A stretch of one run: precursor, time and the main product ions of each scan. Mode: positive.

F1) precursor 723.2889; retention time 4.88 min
138.0914 : 31 | 166.0863 : 81 | 220.0970 : 9 | 353.0767 : 10 | 422.1346 : 23 | 434.1349 : 8 | 448.1495 : 18 | 454.1613 : 19 | 475.1371 : 10 | 476.1454 : 100 | 494.1566 : 38 | 500.1443 : 10 | 508.1719 : 46 | 526.1797 : 15 | 613.2280 : 13 | 641.2222 : 33 | 659.2395 : 13 | 673.2487 : 20

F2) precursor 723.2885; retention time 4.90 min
138.0913 : 37 | 166.0863 : 73 | 220.0963 : 9 | 353.0765 : 11 | 422.1336 : 24 | 434.1339 : 9 | 448.1497 : 22 | 450.1645 : 9 | 454.1613 : 21 | 475.1363 : 7 | 476.1451 : 100 | 494.1560 : 51 | 500.1462 : 11 | 508.1725 : 48 | 526.1827 : 14 | 613.2302 : 12 | 641.2229 : 27 | 673.2508 : 25

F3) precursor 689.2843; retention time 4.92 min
69.1027 : 3 | 88.9732 : 3 | 320.2568 : 4 | 417.1637 : 5 | 444.1542 : 5 | 459.2022 : 4 | 472.1520 : 20 | 483.1747 : 4 | 504.1784 : 5 | 581.2019 : 18 | 582.2145 : 5 | 595.2191 : 11 | 597.2380 : 5 | 625.2300 : 62 | 626.2358 : 55 | 657.2561 : 100 | 689.2874 : 7

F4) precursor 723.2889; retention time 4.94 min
138.0910 : 10 | 166.0862 : 16 | 319.1300 : 8 | 422.1347 : 24 | 440.1460 : 7 | 454.1637 : 15 | 472.1700 : 7 | 476.1437 : 33 | 494.1568 : 9 | 508.1747 : 9 | 531.1179 : 33 | 613.2268 : 18 | 641.2244 : 67 | 645.2584 : 8 | 655.2415 : 7 | 659.2369 : 8 | 673.2500 : 100 | 705.2726 : 13

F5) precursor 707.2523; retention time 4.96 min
138.0914 : 5 | 166.0863 : 13 | 204.0656 : 4 | 325.0809 : 3 | 333.1441 : 7 | 337.0813 : 4 | 353.0766 : 100 | 371.0875 : 8 | 385.1028 : 64 | 474.1291 : 14 | 475.1371 : 37 | 493.1479 : 56 | 506.1556 : 24 | 507.1635 : 8 | 524.1657 : 4 | 525.1737 : 9 | 532.1754 : 3 | 640.2182 : 5

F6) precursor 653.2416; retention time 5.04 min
252.8192 : 4 | 311.1471 : 16 | 383.0956 : 22 | 507.2945 : 4 | 621.2032 : 9 | 653.2388 : 100

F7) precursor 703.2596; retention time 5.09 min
85.0293 : 7 | 95.0047 : 4 | 137.0603 : 9 | 163.0389 : 100 | 181.0495 : 5 | 193.0866 : 10 | 203.1074 : 5 | 215.1078 : 15 | 231.1011 : 4 | 233.1181 : 13 | 234.0855 : 4 | 257.1177 : 5 | 325.0915 : 10 | 379.9564 : 4 | 416.9244 : 4 | 463.7115 : 4 | 496.0034 : 4 | 524.8624 : 4

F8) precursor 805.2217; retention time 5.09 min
56.9448 : 3 | 117.0595 : 5 | 162.9381 : 5 | 163.0410 : 5 | 173.9235 : 6 | 307.0863 : 14 | 325.0972 : 9 | 381.0528 : 7 | 410.9657 : 6 | 433.1196 : 6 | 451.1138 : 7 | 452.2922 : 5 | 469.1158 : 23 | 511.1285 : 6 | 613.1608 : 100 | 631.1700 : 54 | 745.7726 : 8 | 759.2151 : 7

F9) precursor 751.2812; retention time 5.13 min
71.0498 : 1 | 85.0290 : 3 | 97.0286 : 1 | 129.0551 : 1 | 153.0545 : 10 | 163.0389 : 60 | 167.0706 : 1 | 181.0489 : 2 | 183.0650 : 7 | 184.0730 : 100 | 245.1167 : 4 | 263.1274 : 6 | 307.0806 : 2 | 325.0917 : 32 | 508.1574 : 10

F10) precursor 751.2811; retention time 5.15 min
81.0218 : 3 | 153.0546 : 11 | 163.0388 : 71 | 183.0649 : 7 | 184.0729 : 100 | 253.2389 : 4 | 263.1261 : 6 | 325.0910 : 28 | 380.1309 : 4 | 398.7441 : 4 | 508.1573 : 8 | 526.1750 : 4 | 638.5984 : 4

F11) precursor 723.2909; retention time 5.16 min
166.0856 : 5 | 341.1123 : 5 | 368.1008 : 33 | 369.1079 : 84 | 387.1183 : 8 | 389.8903 : 4 | 399.1188 : 100 | 400.1260 : 58 | 401.1346 : 29 | 459.1349 : 7 | 476.1443 : 9 | 477.1510 : 49 | 490.1792 : 5 | 509.1801 : 6 | 533.1744 : 6 | 534.1856 : 21 | 566.2123 : 18 | 582.2048 : 19

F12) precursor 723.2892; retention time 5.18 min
166.0864 : 10 | 305.1152 : 4 | 368.0998 : 28 | 369.1077 : 100 | 369.1541 : 6 | 387.1565 : 8 | 399.1185 : 70 | 400.1258 : 54 | 401.1331 : 33 | 476.1446 : 6 | 477.1529 : 38 | 509.1785 : 4 | 533.1769 : 5 | 534.1846 : 21 | 566.2136 : 21 | 582.2088 : 16 | 641.2194 : 5 | 673.2552 : 6

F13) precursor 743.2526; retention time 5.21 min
67.0754 : 5 | 136.1236 : 6 | 165.0910 : 13 | 287.7869 : 6 | 383.1871 : 6 | 409.1193 : 7 | 417.9303 : 6 | 420.1772 : 6 | 597.1960 : 16 | 734.0057 : 7 | 743.2491 : 100

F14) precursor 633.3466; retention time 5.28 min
112.8549 : 6 | 276.9127 : 6 | 487.3654 : 6 | 496.4921 : 6 | 589.3556 : 58 | 615.3401 : 7 | 621.7028 : 7 | 626.4954 : 7 | 633.3447 : 100

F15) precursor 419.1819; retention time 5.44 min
108.0813 : 4 | 136.0757 : 100 | 164.0705 : 2 | 172.0387 : 3 | 196.0966 : 2 | 204.0655 : 32 | 327.1331 : 1 | 355.1288 : 16 | 387.1541 : 6

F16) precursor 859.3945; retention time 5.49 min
119.9296 : 5 | 157.0274 : 5 | 242.0049 : 5 | 270.7280 : 5 | 631.2594 : 33 | 727.8829 : 7 | 745.5654 : 6 | 859.3932 : 100

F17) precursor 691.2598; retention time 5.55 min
122.0600 : 2 | 166.0868 : 5 | 172.0397 : 2 | 196.0600 : 1 | 204.0655 : 100 | 325.1185 : 10 | 329.1495 : 1 | 339.1335 : 2 | 343.1287 : 2 | 357.1442 : 19 | 474.1676 : 2 | 494.1916 : 1 | 550.2181 : 6 | 551.2254 : 3 | 659.2696 : 2

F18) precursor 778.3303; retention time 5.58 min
96.0268 : 3 | 132.8233 : 2 | 143.8840 : 3 | 163.0389 : 55 | 213.0910 : 3 | 219.1013 : 30 | 221.1189 : 5 | 245.1185 : 5 | 247.1325 : 9 | 263.1277 : 100 | 308.7325 : 3 | 325.0916 : 34 | 535.0700 : 3 | 548.7452 : 3 | 587.2137 : 5 | 647.6370 : 4 | 707.9756 : 4

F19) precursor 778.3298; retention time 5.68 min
133.0647 : 4 | 163.0389 : 46 | 219.1021 : 30 | 221.1196 : 5 | 263.1275 : 100 | 325.0914 : 39

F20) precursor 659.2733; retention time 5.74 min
50.0478 : 4 | 187.1794 : 6 | 248.8687 : 7 | 284.3318 : 6 | 353.9712 : 6 | 444.1559 : 8 | 456.1530 : 30 | 581.2369 : 10 | 583.2536 : 17 | 591.2202 : 7 | 609.2335 : 100 | 641.2588 : 14

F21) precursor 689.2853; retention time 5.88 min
122.1226 : 6 | 191.0531 : 5 | 336.7279 : 5 | 516.1762 : 67 | 517.1816 : 18 | 548.1269 : 9 | 548.2033 : 100 | 558.8232 : 6 | 607.2230 : 9 | 625.2300 : 9

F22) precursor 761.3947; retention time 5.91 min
68.9562 : 5 | 118.0535 : 6 | 203.9985 : 7 | 277.1438 : 6 | 368.9487 : 7 | 426.1936 : 7 | 501.2309 : 24 | 592.0881 : 7 | 635.0483 : 7 | 671.8231 : 8 | 734.1004 : 8 | 745.6317 : 7 | 761.3935 : 100

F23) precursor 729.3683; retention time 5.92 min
119.1208 : 2 | 126.1054 : 2 | 163.0396 : 3 | 174.1898 : 2 | 212.1522 : 3 | 469.2022 : 11 | 501.2315 : 12 | 581.5879 : 2 | 641.4169 : 3 | 729.3665 : 100

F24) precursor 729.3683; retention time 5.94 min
64.9817 : 5 | 199.1166 : 9 | 221.9314 : 8 | 469.2065 : 11 | 501.2315 : 14 | 729.3668 : 100

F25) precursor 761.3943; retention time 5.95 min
53.9886 : 3 | 90.9317 : 3 | 101.0816 : 4 | 107.8458 : 3 | 206.2629 : 4 | 258.0117 : 4 | 283.1513 : 5 | 318.7899 : 4 | 400.9138 : 5 | 501.2304 : 24 | 547.5278 : 5 | 579.8307 : 4 | 761.3932 : 100

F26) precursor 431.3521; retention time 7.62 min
57.0707 : 19 | 71.0861 : 18 | 85.1016 : 11 | 95.0860 : 6 | 151.0754 : 14 | 165.0547 : 7 | 165.0909 : 11 | 167.0703 : 100 | 177.0909 : 6 | 179.0707 : 7 | 181.0863 : 7 | 189.0914 : 6 | 193.0860 : 15 | 203.1066 : 10 | 207.1016 : 22 | 221.1171 : 12 | 413.3423 : 10 | 431.3481 : 52

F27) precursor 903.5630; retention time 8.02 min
503.2441 : 20 | 521.2565 : 11 | 537.2503 : 41 | 538.2578 : 39 | 547.2335 : 13 | 564.2321 : 14 | 565.2425 : 51 | 575.2561 : 6 | 581.2754 : 15 | 591.2546 : 5 | 593.2453 : 6 | 606.2458 : 11 | 607.2531 : 32 | 623.2465 : 9 | 624.2520 : 31 | 625.2637 : 100 | 885.5467 : 19 | 903.5590 : 54

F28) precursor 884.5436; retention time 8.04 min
473.1971 : 3 | 474.2057 : 3 | 517.2239 : 3 | 533.2167 : 17 | 534.2241 : 7 | 545.2186 : 32 | 546.2230 : 3 | 547.2343 : 13 | 548.2383 : 4 | 562.2578 : 6 | 574.2198 : 4 | 593.2762 : 3 | 605.2392 : 33 | 606.2462 : 29 | 607.2553 : 8 | 608.2576 : 6 | 852.5178 : 6 | 884.5441 : 100

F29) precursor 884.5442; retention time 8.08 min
474.2056 : 3 | 506.2323 : 2 | 517.2236 : 3 | 530.2292 : 3 | 533.2167 : 14 | 534.2222 : 7 | 545.2184 : 29 | 547.2341 : 12 | 548.2381 : 3 | 562.2567 : 6 | 574.2200 : 4 | 594.2799 : 3 | 605.2393 : 32 | 606.2466 : 25 | 607.2545 : 9 | 608.2574 : 4 | 852.5183 : 7 | 884.5440 : 100

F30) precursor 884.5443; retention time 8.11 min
473.1973 : 3 | 474.2046 : 4 | 517.2233 : 2 | 533.2171 : 15 | 534.2241 : 7 | 545.2181 : 30 | 546.2225 : 3 | 547.2333 : 13 | 548.2354 : 4 | 562.2574 : 7 | 574.2176 : 3 | 594.2802 : 3 | 605.2395 : 33 | 606.2458 : 27 | 607.2548 : 8 | 608.2594 : 5 | 852.5187 : 6 | 884.5444 : 100

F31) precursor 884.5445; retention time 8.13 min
473.1961 : 3 | 474.2048 : 4 | 517.2218 : 3 | 533.2168 : 16 | 534.2241 : 8 | 545.2184 : 32 | 546.2266 : 3 | 547.2347 : 15 | 548.2374 : 4 | 562.2578 : 7 | 574.2227 : 4 | 594.2779 : 3 | 605.2392 : 37 | 606.2458 : 30 | 607.2542 : 9 | 608.2566 : 6 | 852.5187 : 8 | 884.5445 : 100

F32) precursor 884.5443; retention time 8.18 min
473.1989 : 3 | 474.2054 : 3 | 517.2214 : 3 | 530.2261 : 3 | 533.2171 : 16 | 534.2236 : 7 | 545.2181 : 32 | 547.2339 : 12 | 548.2363 : 4 | 562.2570 : 6 | 574.2199 : 4 | 594.2786 : 2 | 605.2390 : 35 | 606.2457 : 26 | 607.2531 : 8 | 608.2582 : 6 | 852.5172 : 6 | 884.5445 : 100

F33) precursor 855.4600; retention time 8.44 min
201.0077 : 5 | 240.9687 : 4 | 264.9696 : 7 | 282.9795 : 30 | 283.0133 : 3 | 300.9901 : 27 | 313.2737 : 19 | 317.1783 : 13 | 335.2573 : 14 | 341.0211 : 7 | 359.0328 : 4 | 373.2049 : 4 | 577.2353 : 88 | 595.2438 : 21 | 599.2197 : 82 | 617.2320 : 11 | 618.2620 : 8 | 855.4596 : 100

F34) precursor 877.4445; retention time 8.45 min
173.0184 : 3 | 214.1933 : 4 | 264.9696 : 3 | 282.9806 : 17 | 300.9903 : 14 | 317.1799 : 10 | 335.1898 : 4 | 335.2584 : 12 | 346.1390 : 3 | 373.2057 : 4 | 378.1792 : 4 | 425.7115 : 4 | 505.5110 : 4 | 599.2197 : 100 | 617.2307 : 14 | 710.8722 : 4 | 813.8431 : 4 | 877.4423 : 43

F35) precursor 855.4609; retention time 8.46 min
81.0700 : 6 | 201.0064 : 5 | 264.9693 : 8 | 282.9795 : 32 | 283.0201 : 5 | 300.9900 : 15 | 313.2727 : 12 | 317.1801 : 12 | 335.2578 : 14 | 357.0154 : 5 | 475.5076 : 6 | 477.9448 : 5 | 577.2359 : 88 | 595.2490 : 18 | 599.2197 : 86 | 617.2290 : 13 | 618.2628 : 6 | 855.4596 : 100

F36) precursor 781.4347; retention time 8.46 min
70.8786 : 5 | 179.1229 : 7 | 184.0733 : 100 | 185.0767 : 18 | 246.9864 : 6 | 311.2584 : 11 | 317.1799 : 17 | 320.9394 : 5 | 335.1891 : 8 | 335.2585 : 12 | 336.6615 : 8 | 453.1707 : 10 | 467.9840 : 6 | 471.1805 : 13 | 545.2204 : 8 | 781.4277 : 20

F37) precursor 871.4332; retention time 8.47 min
198.9692 : 8 | 298.9521 : 28 | 298.9813 : 6 | 312.9678 : 6 | 313.2745 : 55 | 333.1510 : 100 | 335.2588 : 43 | 336.9680 : 12 | 354.9797 : 19 | 372.9890 : 62 | 385.2040 : 8 | 407.1910 : 13 | 533.2539 : 25 | 592.2651 : 20 | 593.2766 : 30 | 611.2142 : 36 | 615.1901 : 18 | 633.2017 : 25

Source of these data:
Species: Acanthus mollis
MS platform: Orbitrap Fusion
Study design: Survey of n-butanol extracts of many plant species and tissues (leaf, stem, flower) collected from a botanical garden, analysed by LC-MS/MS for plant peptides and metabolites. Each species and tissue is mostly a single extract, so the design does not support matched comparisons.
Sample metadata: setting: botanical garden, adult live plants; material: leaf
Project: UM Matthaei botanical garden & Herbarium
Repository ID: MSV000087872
